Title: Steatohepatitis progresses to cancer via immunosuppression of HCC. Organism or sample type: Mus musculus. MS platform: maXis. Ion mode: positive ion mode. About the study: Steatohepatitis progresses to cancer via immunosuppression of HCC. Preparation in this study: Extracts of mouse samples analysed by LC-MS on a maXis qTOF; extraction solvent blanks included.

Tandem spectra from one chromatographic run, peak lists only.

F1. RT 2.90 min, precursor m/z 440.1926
**>40%** 440.1907
**10-40%** 322.1653
**<10%** 158.0842 438.2362 116.0703 86.0950 120.0797 219.1489 229.1597 438.1850 201.1213 276.1043 314.6880 314.6752 137.0555 176.0942 247.1420 413.2286

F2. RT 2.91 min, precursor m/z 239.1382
**>40%** 134.0961 172.1115 159.1119 179.0685 195.1460 197.1400
**10-40%** 208.1207 86.9886 194.0963 149.0129 219.0004 183.0933 208.0777 177.0943 109.0522 130.0682 186.1237 194.1214

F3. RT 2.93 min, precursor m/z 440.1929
**>40%** 440.1953
**10-40%** 276.1073 322.1689 147.0435 105.0699 438.2267 229.1538
**<10%** 86.0958 185.0886 129.1017 204.0976 266.1220 132.1039 120.0842 158.0866 209.0962 437.2528 197.0798

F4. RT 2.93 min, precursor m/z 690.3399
**>40%** 690.3404 213.1236
**10-40%** 688.3613 311.1178 214.1345 442.2067 672.3275 448.2002 136.0756 485.1810 321.1251 564.2849 182.0679 194.0936 445.3016 146.0663 166.0739 688.2654

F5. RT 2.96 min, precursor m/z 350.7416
**>40%** 160.0433
**10-40%** 114.0369 86.0956
**<10%** 191.0837 161.0434 185.1649 175.1161 201.1237 157.1338 185.1348 162.0372 350.7427 226.0813 183.1167 271.1780 88.0362 157.0512 129.1045

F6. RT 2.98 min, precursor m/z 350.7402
**>40%** 160.0430
**<10%** 86.0955 161.0475 191.0779 114.0369 185.1622 175.1225 213.1593 173.1267 120.0814 341.7359 175.0870 327.1251 116.0721 306.1093 239.1538 333.1278 287.1884

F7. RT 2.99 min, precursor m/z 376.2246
**>40%** 245.1338 376.2205
**10-40%** 345.1345 217.1376 327.1244 245.1858 86.0948 286.1187 87.0997 285.1156 263.1386 374.1230 374.2306 104.0497 295.1053 86.0341 172.1143 358.1929

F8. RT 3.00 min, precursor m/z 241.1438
**>40%** 241.1455
**10-40%** 193.0663 167.0983 151.1171
**<10%** 228.1307 185.0540 234.1474 196.1398 86.0968 160.0746 172.0769 181.0882 239.1717 107.0452 207.0979 218.0976 150.1009 154.0676

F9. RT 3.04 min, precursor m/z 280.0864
**>40%** 280.0862
**10-40%** 262.0797 234.0834 130.0645 181.0430 214.1217 192.1020 194.1387 116.0733 182.0454 271.1063
**<10%** 130.0861 222.0346 137.0795 99.0448 118.0656 177.0589 244.0723

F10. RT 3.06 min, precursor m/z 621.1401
**>40%** 621.1466 273.1279 205.0968
**10-40%** 181.0532 136.0767 306.1459 419.1852 159.0913 441.1028 116.0742 301.1173 607.2604 341.1708 619.2477 514.1838 402.1665 187.0909 231.0629

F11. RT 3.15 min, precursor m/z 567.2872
**>40%** 567.2860 136.0774 293.1142
**10-40%** 565.3027 181.0499 340.2011 151.0388 86.0954 350.1358 437.2451 565.2495 564.2416 557.9399 191.0698 513.1826 552.1450 349.1965 133.0643

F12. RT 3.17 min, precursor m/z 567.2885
**>40%** 136.0764
**10-40%** 567.2884 293.1171 186.1237 564.2224 181.0526 437.2491 235.1211 209.0839 147.0453 565.1498 350.8732 265.1255 485.3045 187.1288 170.0623 151.0397 565.2378

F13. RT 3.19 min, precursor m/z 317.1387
**>40%** 281.1151 255.1105 256.1026 302.1078 133.0662
**10-40%** 301.1169 269.1655 160.0451 293.6918 107.0472 121.1005 315.1527 157.0772 231.1381 136.0774 299.1244 145.0639 116.0764

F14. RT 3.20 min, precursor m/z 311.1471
**>40%** 311.1438
**10-40%** 309.2231 144.0512 288.1141 131.0552 105.0678 123.0456 131.0882 199.1165 160.1189 161.0589 208.1791 293.0893 81.0317 264.1216 284.1710 296.1501 84.0775

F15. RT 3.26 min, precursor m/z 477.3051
**>40%** 199.1812 227.1776 475.2540 284.1241 120.0798 340.2540 86.0970 181.0509
**10-40%** 136.0650 155.0846 127.0865 175.1141 168.0934 307.6822 474.2908 173.1317 475.5257 459.1963

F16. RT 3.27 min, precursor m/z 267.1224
**>40%** 267.1220
**10-40%** 149.0938 215.0734 133.1039 156.0744 249.1523 120.0807 85.0631 206.1581 135.0484 251.1414 258.1603 207.1062 81.0699 240.7985 228.1553 259.1427 175.1279

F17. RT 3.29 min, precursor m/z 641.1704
**>40%** 181.0500
**10-40%** 209.0816 167.0724
**<10%** 182.0534 210.0786 171.0651 271.0566

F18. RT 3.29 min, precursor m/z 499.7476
**>40%** 201.1228 86.0980 229.1151
**10-40%** 136.0729 278.1527 490.7445 116.0700 380.1510 137.0790 261.1336 498.2131 186.0872 249.1610 120.0832 311.1176 147.1089 215.1353 369.0979

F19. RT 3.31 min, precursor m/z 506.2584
**>40%** 506.2613
**<10%** 504.2095 265.0982 116.0706 504.2649 255.1433 430.0899 420.6581 255.1105 338.1765 389.2055 293.1728 503.2438 235.1467 489.2608 498.8936 208.1041 275.1187

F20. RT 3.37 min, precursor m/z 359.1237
**>40%** 160.0423 106.0656 324.1371
**10-40%** 161.0484 333.0937 174.0593 123.0260 175.0920 357.2173 130.0633 341.0531 201.0675 335.0747 118.0681 189.0660 307.1194 357.0958 357.1739

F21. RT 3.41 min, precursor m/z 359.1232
**>40%** 160.0428
**10-40%** 324.1389 106.0650 333.0899 114.0377
**<10%** 191.0862 337.1284 115.0222 307.1123 161.0454 162.0418 174.0594 175.0875 128.0518 146.0601 201.0665 325.1447 118.0666

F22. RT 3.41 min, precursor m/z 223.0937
**>40%** 223.0970
**10-40%** 111.0695 200.0675 214.1237 210.1017 211.1295 124.0670 159.0435 192.0826 201.0661
**<10%** 176.0772 200.1561 86.0918 169.9811 153.0479 165.0467 206.1248 120.0579

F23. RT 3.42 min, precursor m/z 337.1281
**>40%** 160.0429
**10-40%** 106.0665 174.0603 324.1316 333.0916 251.1158 307.1117 114.0357 161.0500 166.0850 151.0841 256.0448 261.1042 335.1932 133.1041 245.1138 130.0649 227.1177

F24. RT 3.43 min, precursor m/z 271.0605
**>40%** 271.0602
**10-40%** 215.0720 255.1724 86.0963 237.1602
**<10%** 197.0595 168.1359 120.0822 160.1332 256.0994 213.0635 135.0782 235.0377 133.0299 153.0202 200.0844 253.0427 224.0340

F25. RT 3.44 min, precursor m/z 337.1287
**>40%** 160.0431
**10-40%** 324.1365 333.0941 174.0609 335.1980 110.0751
**<10%** 191.0866 166.0892 201.0624 106.0641 259.0717 326.6852 317.1665 319.1863 162.0423 335.1696 329.1155 306.1181

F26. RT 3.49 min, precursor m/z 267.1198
**>40%** 267.1203
**10-40%** 123.1190 159.0755
**<10%** 253.0767 213.0873 165.0205 204.0669 206.0851 265.1414 156.0443 256.0826 185.1294 97.0963 176.1162 250.1421 137.0995 180.1247 202.0780

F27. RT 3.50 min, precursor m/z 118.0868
**>40%** 118.0853
**10-40%** 104.0192

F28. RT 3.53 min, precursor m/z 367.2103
**>40%** 367.2094 365.1991
**10-40%** 331.1963 165.0558 303.1929 365.1381 348.1864 86.0966 349.1977 160.0441 365.1722 354.1723 166.0592 158.0847 349.2398 355.1154 332.2169 116.0704

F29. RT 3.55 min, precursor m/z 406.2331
**>40%** 213.1629 241.1568 406.2320
**10-40%** 169.1361 86.0978 404.2053 360.1897 242.1549 279.1685 166.0869 296.8225 197.1249 293.1737 100.0795 120.0846 317.1754 133.0980 196.1376

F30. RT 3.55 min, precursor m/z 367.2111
**>40%** 367.2078
**10-40%** 365.1928 110.0697 235.1512 312.1386 349.2432 204.0757 249.0396 357.6850 95.0510 115.0533 350.1854 334.0900 238.1565 269.1750 262.1029 265.1304 358.0595

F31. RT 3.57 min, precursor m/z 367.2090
**>40%** 367.2099
**10-40%** 365.1954 365.1566 169.0970 215.1230 170.0958 149.0957 305.1152 107.0851 330.2154 163.1072 231.0604 132.0808 257.1852 311.2036 299.1526 318.1930 126.0938

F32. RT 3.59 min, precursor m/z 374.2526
**>40%** 374.2515
**10-40%** 135.1181 372.2729 153.1307 109.0996 297.1671 372.2360 372.2047 111.1176 213.0713
**<10%** 286.1505 342.1642 138.0293 120.0785 311.0936 327.1180 355.1867 209.1175

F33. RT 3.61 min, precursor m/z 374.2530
**>40%** 374.2546
**10-40%** 135.1182 297.1692 372.2403 193.1268 255.0700
**<10%** 111.0793 86.0971 372.2729 113.0960 136.1174 157.1026 86.0602 327.1208 137.0611 358.1868 152.0724 147.1179

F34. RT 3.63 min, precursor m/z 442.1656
**>40%** 148.1126 235.1448
**10-40%** 86.0958 217.1345 145.0981 425.4276 423.2003 409.6604 439.6873 271.0926 336.1435 440.2318
**<10%** 236.1502 435.8302 330.1129 237.1528 177.0598 439.2033

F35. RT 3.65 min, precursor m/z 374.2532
**>40%** 374.2517 372.2352
**10-40%** 195.1335 276.1668 187.1109 215.1147 166.7938 294.2167 354.2685 173.1312 275.1722 172.0629 331.1546 204.1541 182.1000 340.1801 242.1420 243.1256

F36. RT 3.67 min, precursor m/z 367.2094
**>40%** 367.2042
**10-40%** 287.0583 167.1097 287.1627 347.1793 156.0970 365.2392 349.1741 287.1404 330.1736 120.0794 253.1891 206.0814 135.0804 365.4139 86.0981 197.0917 365.2016

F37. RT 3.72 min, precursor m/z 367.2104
**>40%** 367.2084
**10-40%** 287.0549 365.2040 86.0965 239.1463 217.1238 118.0881 287.1405 285.1798 347.2085 365.2378 198.0892 133.1023 351.0824 193.0904 349.2182 365.1397 305.1560

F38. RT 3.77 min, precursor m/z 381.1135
**>40%** 299.1380
**10-40%** 271.1419 193.1286 300.1425 363.2093 197.1058 221.1026 379.1579 240.1268 293.1252 339.6905
**<10%** 363.2389 198.1118 275.0647 278.1390 318.2549 300.1194 330.1432

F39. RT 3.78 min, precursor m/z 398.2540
**>40%** 398.2520
**10-40%** 159.0940 165.0614 396.2406 161.0515 202.1331 174.0605 358.6926 195.2360 137.0633 304.1100 153.0643 317.2002 343.2241 363.1801
**<10%** 173.0628 175.1423 240.0937

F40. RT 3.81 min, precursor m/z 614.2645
**>40%** 462.2654 520.2711 498.2891
**10-40%** 148.0014 499.2914 484.2436 612.3253 463.2761 611.3455 126.0248 209.1346 300.1538 199.1491 502.2550 536.2269 299.1480 612.6441 200.1059

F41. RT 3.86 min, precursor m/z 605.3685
**>40%** 520.3187 605.3720 520.8199
**10-40%** 226.1175 143.1200 521.3253 171.1144 198.1239
**<10%** 602.4078 601.4030 511.8066 488.3233 175.1190 226.0825 520.2570 340.1573 288.2065 227.1209

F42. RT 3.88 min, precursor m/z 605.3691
**>40%** 520.3176 605.3709 520.8179
**10-40%** 171.1135 601.4008
**<10%** 226.1241 488.3158 86.0944 198.1199 153.1006 602.3404 293.1188 341.1618 115.0906 143.1196 521.3144 463.2882 186.1200

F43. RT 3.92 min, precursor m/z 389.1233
**>40%** 371.1162 195.0673
**10-40%** 369.2468 387.1777 387.1464 311.0942 372.1124 203.0702 161.0592 86.0966 283.1024 309.0936 136.0833 327.1265 370.1008 181.0470 279.1492 251.1657

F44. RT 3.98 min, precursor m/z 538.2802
**>40%** 538.2764 148.0034
**10-40%** 536.3000 109.1031 535.2143 502.2560 520.2610 536.2331 535.3256 413.2715 340.1896 464.2704 199.0721 520.2947 161.0515
**<10%** 332.1403 394.6623 534.8870

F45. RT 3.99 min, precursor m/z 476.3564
**>40%** 476.3571
**<10%** 387.2123 227.1830 166.0797 133.0660 215.1398 249.1761 241.1679 144.1051 173.1385 312.8679 474.2286 361.2208 451.1711 473.5544 319.1183 440.3015 216.1664

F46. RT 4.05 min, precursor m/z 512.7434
**>40%** 501.2367 501.7382
**10-40%** 480.2762 279.0388 335.0287 126.0207 502.2433 498.2882
**<10%** 496.2746 502.7496 158.9997 161.1332 492.7371 462.2696 492.2254 481.2737 336.0347 510.2831

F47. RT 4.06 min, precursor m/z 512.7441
**>40%** 501.2337 501.7372
**10-40%** 335.0270 502.2442 480.2779 279.0379 126.0233
**<10%** 261.0299 497.2697 109.1028 492.2232 395.7054 503.2294 201.0075 502.7234 85.0650 189.1662 191.1806

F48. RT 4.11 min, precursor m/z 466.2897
**>40%** 466.2912
**10-40%** 420.2890
**<10%** 119.0876 464.2214 429.2314 297.1135 87.1016 423.3044 451.5387 149.1312 156.0765 422.3027 447.2982 138.0961 159.0907 159.1185 212.1706 323.6711

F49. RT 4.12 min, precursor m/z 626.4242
**>40%** 626.4273
**10-40%** 329.2247 298.2100
**<10%** 229.1868 229.1214 161.1323 185.0971 623.3043 513.3401 137.0706 201.1247 498.6649 215.1390 255.1557 227.1825 238.1552 572.7640 582.9624

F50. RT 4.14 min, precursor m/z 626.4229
**>40%** 626.4252
**10-40%** 624.3245 400.2455 488.7926 399.2665 198.1244 624.5177 608.4280
**<10%** 551.3781 397.2623 513.3354 290.1359 377.7062 292.1262 578.3156 327.1565 383.3088 537.4850

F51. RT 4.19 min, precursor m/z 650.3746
**>40%** 650.3779
**10-40%** 648.3002
**<10%** 246.0581 632.3560 131.0865 86.0966 614.2935 648.3501 545.2814 302.1326 275.8269 160.0430 532.1146 205.1253 647.2831 176.0920 639.5499 97.0287

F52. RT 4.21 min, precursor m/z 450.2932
**>40%** 450.2972
**10-40%** 404.2948 116.0723 271.2086 137.0587 156.0765 448.2797
**<10%** 405.2825 122.0275 127.0781 171.1136 328.0866 147.1121 443.1935 140.0734 434.1956 177.0597 281.2325

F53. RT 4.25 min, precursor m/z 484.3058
**>40%** 484.3032
**10-40%** 369.2444
**<10%** 469.2889 482.2846 233.1378 282.1183 159.1217 449.2296 482.3355 211.1534 147.1177 174.1371 234.1095 353.1983 464.2399 209.1591 229.0532 334.2299

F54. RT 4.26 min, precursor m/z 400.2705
**>40%** 400.2706
**10-40%** 398.2572
**<10%** 271.0641 383.2103 241.1150 137.1347 153.1302 135.1185 179.1428 323.1878 341.2020 365.0524 140.0331 199.0796 209.0440 304.7505 363.0407 109.0623

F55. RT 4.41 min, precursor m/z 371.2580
**>40%** 371.2555 355.2612
**10-40%** 177.1290 353.2504 211.1467 369.2433 135.0841 199.1465 94.0742 354.2505 255.1949 243.1638 353.2211 351.2078 369.1985 235.1370 147.1150 83.0869

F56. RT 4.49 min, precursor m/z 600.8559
**>40%** 600.8558
**10-40%** 187.0728 591.8509 244.0928 547.3287 311.1624 357.1783 428.2152 159.0801 147.1134 86.0976 143.1184 278.1516 598.3748 247.0876 329.1852 157.1405
**<10%** 392.2771

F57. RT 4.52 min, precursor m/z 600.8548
**>40%** 600.8559 159.0825 141.0669
**10-40%** 244.0929 357.1795 547.3248 599.2166 322.1417 393.2493 120.0804 563.2704 129.0509 554.1687 597.3755 311.1693 592.3479 597.6863 508.3076

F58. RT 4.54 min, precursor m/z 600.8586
**>40%** 600.8570
**10-40%** 547.3485 271.0649 599.2355 598.2361 147.0653 187.0715 357.1098 598.3018 597.3288 276.1140 543.2022 362.2546 395.1863 582.3624 391.9118 109.1088 470.2870

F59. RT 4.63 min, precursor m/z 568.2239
**>40%** 545.2093
**10-40%** 527.1982 411.2207 429.2321 447.2392 546.2104 393.2093 412.2227
**<10%** 528.2006 547.2089 465.2482 373.2694 509.1921 394.2101 355.2682 529.1988 427.2123 543.1944

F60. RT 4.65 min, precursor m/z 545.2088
**>40%** 545.2097 527.1996 429.2299 411.2217
**10-40%** 355.2674 447.2419 543.1720 412.2309 528.2072 184.0707 543.3222 430.2386 529.2014 393.2081 446.2032 125.0979
**<10%** 410.1965 317.0979
